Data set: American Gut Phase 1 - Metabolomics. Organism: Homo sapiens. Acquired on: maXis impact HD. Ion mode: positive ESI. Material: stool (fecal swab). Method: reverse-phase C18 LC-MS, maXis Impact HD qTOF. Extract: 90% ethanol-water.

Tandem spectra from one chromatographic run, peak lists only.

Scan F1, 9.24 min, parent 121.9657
```text
121.967	100
122.096	14
```

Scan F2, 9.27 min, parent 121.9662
```text
106.072	5
121.963	100
```

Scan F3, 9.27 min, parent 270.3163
```text
85.100	4
100.077	3
169.157	3
183.003	4
209.194	7
226.183	3
227.258	4
247.942	3
254.211	3
270.318	100
```

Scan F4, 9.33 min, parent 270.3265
```text
85.103	77
109.102	73
131.087	100
165.127	100
```

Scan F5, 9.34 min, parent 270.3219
```text
85.100	68
109.068	100
120.079	52
171.114	66
200.130	73
223.195	50
268.270	45
```

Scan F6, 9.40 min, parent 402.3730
```text
83.088	6
95.087	6
107.083	7
123.117	5
125.140	8
135.120	11
137.133	8
161.126	4
163.150	6
282.126	6
342.277	4
400.274	5
400.300	8
402.376	100
```

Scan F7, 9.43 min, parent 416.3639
```text
76.938	3
123.085	3
135.077	4
137.059	3
150.067	16
151.075	77
152.079	12
164.083	3
177.092	7
191.107	14
192.112	4
205.118	8
221.231	3
416.364	100
```

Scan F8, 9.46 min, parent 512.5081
```text
98.983	7
109.100	7
228.233	8
242.249	14
252.267	8
256.268	12
270.279	28
288.287	7
469.312	5
476.480	7
494.492	59
495.502	16
509.586	13
512.503	100
```

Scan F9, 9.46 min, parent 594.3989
```text
227.204	7
240.241	10
257.932	8
283.258	10
310.309	38
311.311	9
312.293	7
327.335	11
591.314	7
591.367	16
591.949	7
592.360	9
592.426	21
594.400	100
```

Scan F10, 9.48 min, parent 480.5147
```text
87.046	7
98.984	19
203.126	7
221.125	6
256.268	9
259.025	6
267.161	6
268.167	10
302.295	6
430.678	8
438.878	6
462.476	7
478.532	7
480.519	100
```

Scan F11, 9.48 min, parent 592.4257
```text
124.012	22
281.007	23
283.262	52
307.218	23
309.320	36
310.313	100
311.312	23
327.336	22
498.756	24
589.351	38
589.423	94
589.554	28
590.553	22
592.425	35
```

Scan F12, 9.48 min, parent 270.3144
```text
95.088	3
113.128	4
156.000	2
181.078	3
223.207	3
241.214	2
268.268	3
270.317	100
```

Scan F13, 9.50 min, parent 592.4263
```text
87.047	23
227.201	37
255.234	46
283.265	84
310.314	100
311.297	35
327.345	29
352.253	53
377.209	37
573.431	24
589.447	30
589.575	28
590.365	53
592.427	99
```

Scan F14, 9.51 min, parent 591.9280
```text
185.138	20
227.199	100
255.232	62
283.261	40
310.307	75
327.336	50
352.246	27
353.255	21
588.531	28
588.901	37
589.354	62
589.492	24
590.037	21
591.928	56
```

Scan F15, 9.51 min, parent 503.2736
```text
134.091	71
188.910	46
194.038	61
200.062	46
233.171	42
264.268	100
334.840	44
399.214	42
457.278	93
458.299	81
464.984	61
500.372	64
501.301	47
501.374	95
```

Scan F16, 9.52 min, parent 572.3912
```text
133.081	4
186.085	4
221.121	3
227.204	4
311.303	4
365.997	4
371.231	3
527.360	4
553.411	3
569.538	4
570.418	14
570.482	6
570.539	6
572.389	100
```

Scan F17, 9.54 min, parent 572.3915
```text
227.201	8
228.201	3
238.813	3
255.229	8
283.254	7
292.919	3
433.342	3
490.007	4
558.214	3
569.920	7
570.396	13
570.535	7
570.716	3
572.392	100
```

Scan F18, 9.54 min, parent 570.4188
```text
124.093	57
161.894	57
222.153	75
227.194	89
281.249	54
283.279	67
284.298	100
285.248	52
312.309	71
327.337	56
527.356	71
552.535	92
567.340	62
568.590	84
```

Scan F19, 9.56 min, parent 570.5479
```text
267.284	8
284.302	22
310.232	8
311.313	10
326.311	7
510.479	7
532.500	7
534.521	26
552.542	32
552.922	7
553.535	13
567.581	8
568.576	7
570.549	100
```

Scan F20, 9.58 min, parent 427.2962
```text
117.088	12
148.087	10
149.043	13
163.105	16
165.091	68
166.098	12
173.097	11
177.097	12
191.108	19
205.122	20
260.950	11
381.262	12
388.242	13
427.302	100
```

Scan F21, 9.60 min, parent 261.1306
```text
124.087	11
177.094	5
241.156	8
261.131	100
```

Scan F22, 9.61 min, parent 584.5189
```text
133.089	18
244.164	16
252.236	12
252.271	33
476.477	20
506.489	22
508.492	12
524.504	83
525.509	22
558.026	20
566.520	81
582.370	39
582.868	41
584.527	100
```

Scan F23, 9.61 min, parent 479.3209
```text
98.984	66
99.078	8
219.125	7
239.237	9
267.175	11
268.177	9
284.259	7
311.133	17
359.211	7
394.970	8
431.361	7
435.361	14
476.393	7
479.324	100
```

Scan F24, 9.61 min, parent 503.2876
```text
101.068	7
109.101	9
117.091	8
184.888	7
269.248	8
366.996	6
412.286	6
457.274	14
499.372	7
500.279	9
500.321	7
501.264	7
501.363	17
503.282	100
```

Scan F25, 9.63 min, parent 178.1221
```text
119.050	20
178.123	100
```

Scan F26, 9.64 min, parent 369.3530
```text
95.087	14
109.101	16
123.116	9
135.115	12
147.116	14
148.121	9
161.138	11
175.148	11
176.161	14
190.205	9
295.112	10
367.218	17
367.338	27
369.357	100
```

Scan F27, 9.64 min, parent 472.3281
```text
90.978	21
109.102	20
110.046	19
123.117	21
154.807	21
239.091	20
264.772	21
355.340	32
358.238	23
405.176	21
441.532	28
456.134	20
458.121	20
472.334	100
```

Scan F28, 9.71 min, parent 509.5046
```text
226.214	8
253.262	17
254.246	52
255.251	17
271.271	7
281.297	8
282.282	39
283.282	9
283.309	6
284.288	6
299.303	15
310.312	13
507.335	7
509.508	100
```

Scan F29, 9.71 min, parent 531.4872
```text
216.051	4
271.283	3
301.286	3
309.279	4
370.317	3
433.332	4
478.316	4
486.360	3
510.508	4
514.458	3
528.390	5
528.894	5
529.364	7
531.489	100
```

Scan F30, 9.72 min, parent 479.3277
```text
98.984	51
99.076	5
151.101	5
176.151	5
267.170	5
268.168	5
283.276	5
287.070	5
311.122	10
342.796	5
382.201	5
435.353	6
459.796	7
479.321	100
```

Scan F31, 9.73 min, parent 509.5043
```text
226.218	9
254.247	95
270.275	9
279.895	9
282.206	7
282.284	47
283.280	31
299.312	7
310.310	16
311.169	12
493.366	8
507.284	9
507.323	12
509.498	100
```

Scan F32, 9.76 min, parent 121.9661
```text
98.948	4
108.944	2
121.966	100
```

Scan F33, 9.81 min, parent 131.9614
```text
86.096	25
121.966	100
131.963	35
```

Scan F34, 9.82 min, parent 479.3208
```text
98.985	15
124.110	5
133.088	3
227.204	5
242.285	6
270.306	3
303.209	3
311.296	3
312.133	4
365.302	3
412.052	4
435.359	9
441.303	4
479.323	100
```

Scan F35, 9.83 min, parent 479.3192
```text
98.985	23
124.927	4
139.075	5
176.065	6
184.977	4
244.248	5
267.167	8
312.144	9
319.226	6
331.174	5
435.361	5
469.012	7
477.276	5
479.324	100
```

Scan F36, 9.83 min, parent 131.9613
```text
86.095	12
121.967	100
131.962	32
```

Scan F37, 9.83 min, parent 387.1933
```text
107.965	14
119.085	17
133.085	17
140.119	17
223.062	13
283.149	12
299.147	18
317.200	14
340.952	16
341.194	84
385.135	11
385.205	12
385.265	100
385.350	12
```

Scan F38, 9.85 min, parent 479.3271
```text
98.982	24
100.985	5
116.993	3
123.119	4
124.938	5
165.166	6
261.835	4
311.135	13
343.054	4
417.293	4
431.345	3
435.361	5
477.319	4
479.320	100
```

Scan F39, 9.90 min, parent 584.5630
```text
268.269	15
280.298	49
298.316	33
316.325	25
548.536	19
558.011	19
566.557	76
567.567	30
581.278	15
582.307	13
582.361	22
582.803	13
582.873	16
584.565	100
```

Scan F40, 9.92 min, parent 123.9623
```text
83.061	4
84.077	2
100.948	3
107.060	3
123.964	100
```

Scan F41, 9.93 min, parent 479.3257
```text
87.042	4
98.984	14
116.983	3
124.938	19
175.946	3
197.774	3
207.097	4
230.210	3
267.138	4
311.138	7
410.982	3
435.362	6
477.306	4
479.322	100
```

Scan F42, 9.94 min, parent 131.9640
```text
86.096	16
121.965	100
123.966	2
131.964	12
```

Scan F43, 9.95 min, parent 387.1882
```text
161.017	17
162.992	16
175.111	20
189.131	22
231.198	17
283.144	24
304.983	26
340.190	36
341.216	36
343.194	23
348.001	17
385.136	30
385.257	100
385.296	98
```

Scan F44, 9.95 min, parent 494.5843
```text
87.042	50
98.983	100
158.961	38
187.027	65
190.902	59
203.142	47
254.976	39
270.319	53
288.978	42
305.797	39
413.219	45
436.082	36
457.345	58
487.798	35
```

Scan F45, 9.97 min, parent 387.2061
```text
93.069	10
145.953	11
158.963	16
218.917	11
227.120	16
257.116	10
269.307	12
341.192	48
342.190	16
343.189	13
385.254	100
```

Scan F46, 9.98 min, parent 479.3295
```text
80.948	3
87.046	4
90.976	3
98.983	10
100.988	4
124.935	3
156.950	3
263.733	3
283.271	4
311.137	7
323.177	3
414.992	3
477.400	4
479.323	100
```

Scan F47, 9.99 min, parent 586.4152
```text
81.032	35
99.083	35
283.281	81
290.926	37
304.110	39
311.297	65
443.339	38
558.005	46
582.874	42
583.384	73
583.900	37
584.445	43
584.563	100
584.733	40
```

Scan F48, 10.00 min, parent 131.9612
```text
86.096	14
121.965	100
122.966	4
123.963	6
```

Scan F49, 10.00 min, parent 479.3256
```text
80.972	2
98.984	18
268.156	3
283.259	3
286.188	3
308.808	3
311.136	9
387.000	2
403.300	2
415.499	3
436.363	2
437.372	2
477.409	4
479.326	100
```

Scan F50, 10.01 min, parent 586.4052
```text
99.079	13
115.075	9
117.092	14
186.128	12
213.124	10
558.016	15
566.546	10
567.553	16
573.792	11
583.302	10
583.399	15
584.408	19
584.570	11
586.409	100
```

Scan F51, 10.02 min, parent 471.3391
```text
123.118	66
139.151	56
148.129	100
230.146	49
236.271	88
257.120	66
287.176	78
427.023	61
430.376	56
456.343	54
468.380	68
468.422	71
468.491	51
469.491	63
```

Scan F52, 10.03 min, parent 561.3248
```text
81.033	5
82.944	4
87.043	6
153.126	5
185.100	4
237.116	4
282.278	7
310.311	7
479.311	4
479.340	6
515.317	9
559.382	91
559.519	15
561.324	100
```

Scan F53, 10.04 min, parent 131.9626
```text
86.030	4
86.096	11
121.965	100
130.157	5
131.962	34
```

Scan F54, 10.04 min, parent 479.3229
```text
98.985	28
109.108	4
124.937	17
223.095	4
243.250	4
261.270	4
267.131	3
268.189	3
275.047	4
311.136	14
395.303	4
433.047	4
477.333	4
479.326	100
```

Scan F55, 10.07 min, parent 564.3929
```text
158.964	10
255.231	10
272.254	11
282.289	18
283.281	15
310.313	31
427.206	12
470.321	12
479.321	12
480.319	10
515.317	39
561.325	100
561.509	20
562.330	71
```

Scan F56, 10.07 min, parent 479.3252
```text
98.983	16
133.088	4
175.957	4
201.163	3
224.934	3
276.873	3
285.187	3
311.141	4
312.143	3
333.241	4
361.191	3
401.144	4
416.983	3
479.325	100
```

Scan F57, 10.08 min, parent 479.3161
```text
90.977	3
98.982	3
124.938	9
228.230	4
261.222	4
311.133	8
326.295	3
353.797	4
361.194	5
369.018	5
411.389	3
413.012	4
476.278	5
479.322	100
```

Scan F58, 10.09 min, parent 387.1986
```text
109.062	4
216.918	5
249.086	5
283.145	3
295.195	4
325.791	4
341.198	18
343.220	5
344.219	4
385.174	4
385.256	34
385.290	12
385.322	5
387.199	100
```

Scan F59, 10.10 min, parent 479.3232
```text
98.984	11
175.127	3
227.187	3
252.964	2
269.171	2
283.177	3
311.061	3
311.136	4
312.144	3
396.725	2
435.366	3
476.435	3
477.337	4
479.323	100
```

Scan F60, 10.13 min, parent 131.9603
```text
87.098	5
120.933	6
121.966	100
131.963	23
```

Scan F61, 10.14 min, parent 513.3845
```text
83.084	25
127.146	26
128.064	25
147.036	67
173.068	25
253.273	20
283.177	22
381.807	21
411.308	22
434.365	26
467.367	28
471.736	28
497.162	31
513.385	100
```

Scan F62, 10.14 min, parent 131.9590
```text
86.041	7
86.097	11
88.003	7
121.966	100
122.966	8
123.966	5
131.959	26
```

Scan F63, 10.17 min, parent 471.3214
```text
81.068	71
217.100	58
406.041	68
460.434	50
468.416	90
469.367	68
469.422	100
```

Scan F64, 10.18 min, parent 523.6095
```text
87.046	100
90.973	88
98.984	54
115.085	65
133.103	63
190.909	67
227.208	60
270.305	46
279.094	56
330.836	54
445.382	54
479.316	73
519.214	56
521.356	81
```

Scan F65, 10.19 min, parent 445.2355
```text
80.947	6
165.092	6
226.115	7
329.231	6
341.195	5
357.186	6
399.239	8
400.237	5
400.893	5
425.294	5
442.366	12
443.253	6
443.300	46
445.238	100
```

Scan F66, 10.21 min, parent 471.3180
```text
81.071	67
133.085	42
143.025	60
147.011	67
148.117	60
191.174	62
218.918	56
381.800	47
402.001	62
456.396	87
468.357	84
469.280	76
469.354	49
469.442	100
```

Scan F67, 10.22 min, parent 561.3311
```text
143.124	5
165.096	4
184.076	4
282.279	4
310.310	11
355.227	4
385.821	4
402.238	4
457.271	5
515.333	5
516.358	4
559.270	4
559.381	100
559.513	19
```

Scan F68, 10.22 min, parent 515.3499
```text
138.058	7
244.208	5
278.210	4
283.273	4
285.189	7
309.131	4
376.380	7
419.900	4
451.000	4
469.274	4
479.308	5
512.483	10
513.366	12
515.356	100
```

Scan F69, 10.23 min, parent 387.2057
```text
124.019	12
133.081	19
177.106	15
339.358	22
341.198	12
371.229	13
381.089	21
385.218	14
385.265	100
```

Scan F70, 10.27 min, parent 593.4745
```text
117.092	6
158.961	6
290.106	3
309.320	4
310.307	5
322.351	4
371.241	3
589.898	5
590.036	3
590.073	3
590.357	4
590.420	5
591.387	11
593.470	100
```

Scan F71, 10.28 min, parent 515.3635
```text
161.081	4
163.113	5
200.204	4
277.222	4
381.298	4
395.703	5
413.285	4
447.019	3
469.329	5
470.990	3
489.953	4
512.379	4
513.338	7
515.357	100
```

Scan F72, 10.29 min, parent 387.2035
```text
89.059	7
223.065	5
238.179	6
341.202	6
342.194	4
385.261	39
387.202	100
```

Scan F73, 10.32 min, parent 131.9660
```text
86.096	16
98.951	4
121.966	100
```

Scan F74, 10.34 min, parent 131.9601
```text
86.022	5
86.095	13
121.964	100
123.956	5
131.961	46
```

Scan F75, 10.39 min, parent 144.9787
```text
121.966	100
122.969	1
123.965	3
131.961	25
132.966	1
144.982	29
```

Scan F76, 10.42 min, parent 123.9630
```text
83.061	8
123.964	100
```

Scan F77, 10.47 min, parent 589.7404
```text
81.032	19
289.170	7
352.979	10
359.258	8
501.212	10
536.858	7
543.315	7
550.992	8
565.019	12
587.409	18
587.471	15
587.552	100
587.633	9
589.740	92
```

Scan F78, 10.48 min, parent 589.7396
```text
81.070	12
101.094	11
173.153	18
272.203	12
285.858	14
309.326	11
310.306	12
516.857	25
527.450	11
543.349	19
545.424	11
587.419	87
587.551	100
589.741	63
```

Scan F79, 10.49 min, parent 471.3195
```text
95.085	34
147.040	26
168.950	34
196.982	47
218.982	40
297.275	27
337.234	24
405.967	29
422.978	25
426.275	26
428.979	36
468.358	26
468.425	100
469.371	56
```

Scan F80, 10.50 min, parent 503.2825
```text
241.078	4
307.192	3
339.697	3
370.245	5
417.229	3
419.989	4
437.202	13
438.202	4
443.006	4
457.268	7
500.415	4
501.333	6
501.372	5
503.282	100
```
